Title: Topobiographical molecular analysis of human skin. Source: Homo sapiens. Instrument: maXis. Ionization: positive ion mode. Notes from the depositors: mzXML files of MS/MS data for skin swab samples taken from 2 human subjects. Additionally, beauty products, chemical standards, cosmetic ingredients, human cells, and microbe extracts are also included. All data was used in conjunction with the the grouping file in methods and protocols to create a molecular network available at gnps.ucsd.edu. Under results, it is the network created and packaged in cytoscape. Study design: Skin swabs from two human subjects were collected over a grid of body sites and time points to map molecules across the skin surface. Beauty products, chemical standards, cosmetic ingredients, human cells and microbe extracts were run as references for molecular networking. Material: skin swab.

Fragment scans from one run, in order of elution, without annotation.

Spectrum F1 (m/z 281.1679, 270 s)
#	m/z	相対強度
1	107.0490	46
2	123.0445	58
3	133.0655	67
4	147.0815	54
5	187.1107	35
6	199.0741	34
7	211.0752	100
8	213.0911	41
9	225.0905	32
10	239.1033	22

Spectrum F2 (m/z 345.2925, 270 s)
#	m/z	相対強度
1	105.0323	6
2	163.0752	19
3	171.1009	4
4	226.2160	100
5	227.2192	28
6	291.1872	4
7	299.2785	6
8	327.0141	4

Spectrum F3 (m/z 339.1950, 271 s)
#	m/z	相対強度
1	111.1167	10
2	225.2151	11
3	281.1581	15
4	309.1623	12
5	318.1428	10
6	319.2268	12
7	329.6691	12
8	337.0612	10
9	337.1011	100
10	337.1938	11

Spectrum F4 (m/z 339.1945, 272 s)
#	m/z	相対強度
1	123.1186	16
2	131.1133	16
3	149.0968	16
4	217.0584	15
5	243.1719	17
6	257.2437	27
7	276.2136	16
8	309.2532	22
9	337.1038	100
10	337.2401	19

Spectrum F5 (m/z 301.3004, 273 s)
#	m/z	相対強度
1	107.0500	7
2	240.2323	100
3	241.2350	16

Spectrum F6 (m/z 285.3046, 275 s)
#	m/z	相対強度
1	106.0856	7
2	107.0829	6
3	125.0943	6
4	163.1466	7
5	240.2317	100
6	241.2344	23
7	243.2351	5
8	245.1233	6
9	247.2471	5
10	265.2529	6

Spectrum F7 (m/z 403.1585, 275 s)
#	m/z	相対強度
1	109.0661	63
2	133.1036	61
3	197.1420	63
4	247.0939	61
5	267.0558	100
6	308.0411	68
7	312.0600	73
8	327.0879	63
9	329.0665	98
10	388.1183	98

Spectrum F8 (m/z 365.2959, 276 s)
#	m/z	相対強度
1	122.0356	28
2	126.0525	48
3	240.2306	62
4	243.0973	38
5	262.2163	90
6	263.2144	51
7	294.2210	32
8	303.6740	29
9	307.2704	100
10	362.7725	54

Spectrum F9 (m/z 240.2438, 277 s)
#	m/z	相対強度
1	105.0341	23
2	106.0353	15
3	123.1164	16
4	125.9630	15
5	127.0789	15
6	141.0921	15
7	161.1340	19
8	163.0756	100
9	183.1759	23
10	225.1464	16

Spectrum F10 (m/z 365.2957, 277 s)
#	m/z	相対強度
1	123.0833	77
2	159.1389	80
3	179.1060	87
4	183.1032	93
5	191.9014	77
6	249.1044	77
7	262.2129	100
8	318.2188	80
9	325.0682	83
10	350.2833	93

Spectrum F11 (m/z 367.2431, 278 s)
#	m/z	相対強度
1	93.0727	9
2	105.0671	9
3	121.0398	10
4	199.1290	9
5	225.1136	9
6	243.0943	12
7	275.1335	9
8	277.2142	10
9	349.2086	10
10	365.1346	100

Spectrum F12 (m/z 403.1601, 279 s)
#	m/z	相対強度
1	165.0589	38
2	183.0286	100
3	211.0229	33
4	258.0513	22
5	259.0619	24
6	312.0591	28
7	329.0654	28
8	330.0817	22
9	373.0894	37
10	388.1160	33

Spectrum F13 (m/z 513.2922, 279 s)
#	m/z	相対強度
1	228.1695	70
2	241.0978	82
3	261.1108	100
4	407.1333	79
5	419.2448	67
6	433.0792	79
7	441.2230	70
8	464.8251	70
9	510.8590	73
10	511.2904	94

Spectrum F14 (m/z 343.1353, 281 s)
#	m/z	相対強度
1	105.0347	36
2	133.0634	18
3	163.0756	100
4	240.2334	84
5	256.0729	23
6	284.0654	18
7	285.0741	28
8	313.0704	24
9	327.0860	18
10	328.0990	20

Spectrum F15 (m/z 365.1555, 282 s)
#	m/z	相対強度
1	133.0991	83
2	153.0905	76
3	249.1139	79
4	253.1341	83
5	257.1226	100
6	272.0621	72
7	324.0834	72
8	325.1616	79
9	347.1685	83
10	349.1792	72

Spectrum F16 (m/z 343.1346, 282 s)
#	m/z	相対強度
1	105.0339	14
2	123.1142	12
3	163.0751	100
4	164.0764	16
5	181.0139	12
6	240.2313	45
7	256.0662	16
8	290.1836	12
9	327.0966	14
10	328.0983	13

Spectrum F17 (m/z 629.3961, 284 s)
#	m/z	相対強度
1	154.1217	8
2	278.2488	9
3	280.2621	23
4	298.2738	23
5	299.2772	11
6	316.2827	100
7	317.2871	12
8	441.2548	7
9	586.3582	23
10	587.3608	14

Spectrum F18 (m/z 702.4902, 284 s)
#	m/z	相対強度
1	119.0941	8
2	250.2501	9
3	262.2551	8
4	278.2487	8
5	280.2628	34
6	281.2641	17
7	298.2746	17
8	316.2849	100
9	317.2903	24
10	409.1659	8

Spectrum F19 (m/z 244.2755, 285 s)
#	m/z	相対強度
1	120.0809	65
2	155.0672	100
3	166.1673	47
4	183.1625	47
5	188.0487	60
6	189.1161	55
7	198.0924	55
8	199.1852	50
9	205.0757	55
10	218.0761	65

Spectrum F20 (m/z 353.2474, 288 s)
#	m/z	相対強度
1	107.0882	64
2	153.0897	56
3	195.0985	53
4	233.1153	53
5	255.1340	53
6	268.9655	61
7	283.1554	56
8	284.1867	61
9	333.2107	83
10	351.2133	100

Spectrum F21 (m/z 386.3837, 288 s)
#	m/z	相対強度
1	125.0965	78
2	136.9757	64
3	170.0804	83
4	255.0990	64
5	277.2092	64
6	302.0791	100
7	325.1329	64
8	334.1243	81
9	356.1198	75
10	366.2876	72

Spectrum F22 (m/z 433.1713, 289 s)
#	m/z	相対強度
1	289.0714	96
2	299.0551	100
3	311.0544	60
4	313.0700	76
5	339.0544	54
6	345.0640	72
7	357.0618	54
8	373.0589	62
9	403.1025	69
10	417.2649	78

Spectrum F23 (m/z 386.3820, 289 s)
#	m/z	相対強度
1	119.0844	87
2	129.0702	87
3	166.1468	91
4	183.0710	87
5	199.0954	100
6	270.0850	96
7	298.1768	100
8	305.2030	100
9	310.3101	100
10	343.1536	87

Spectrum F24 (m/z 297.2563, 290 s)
#	m/z	相対強度
1	99.1136	10
2	122.0994	11
3	137.1324	16
4	177.1627	19
5	239.2370	15
6	257.2477	100
7	258.2517	17
8	275.2573	17
9	279.2291	13
10	285.0722	11

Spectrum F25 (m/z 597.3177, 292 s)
#	m/z	相対強度
1	95.0867	76
2	146.0902	88
3	227.1250	82
4	321.2014	73
5	409.2382	76
6	545.3030	73
7	559.3188	76
8	594.2969	100
9	594.6895	76
10	595.3372	97

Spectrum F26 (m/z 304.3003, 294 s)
#	m/z	相対強度
1	123.0900	25
2	201.1241	32
3	242.2427	36
4	252.2364	25
5	256.2625	30
6	263.1541	25
7	268.2665	50
8	285.2794	40
9	286.2751	100
10	287.2791	24

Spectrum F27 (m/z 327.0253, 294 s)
#	m/z	相対強度
1	98.9844	100
2	173.1536	9
3	174.9928	28
4	176.9905	9
5	250.9973	11
6	253.0035	13
7	267.2715	15
8	285.2783	47
9	286.2793	10
10	303.2906	15

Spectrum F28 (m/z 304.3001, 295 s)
#	m/z	相対強度
1	97.1050	40
2	103.0532	40
3	167.1065	43
4	201.1880	43
5	202.1338	41
6	211.0750	43
7	256.2624	71
8	268.2646	57
9	286.2732	100
10	287.2700	50

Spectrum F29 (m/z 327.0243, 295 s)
#	m/z	相対強度
1	98.9846	67
2	139.1107	21
3	174.9904	33
4	250.9981	16
5	265.2165	14
6	267.2651	19
7	285.2805	100
8	286.2863	19
9	294.2773	30
10	303.2863	33

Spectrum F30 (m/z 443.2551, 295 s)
#	m/z	相対強度
1	117.0558	9
2	163.1492	10
3	265.1446	10
4	340.3271	14
5	355.1051	25
6	369.1190	10
7	385.1712	11
8	399.1689	100
9	400.1721	32
10	413.1821	12
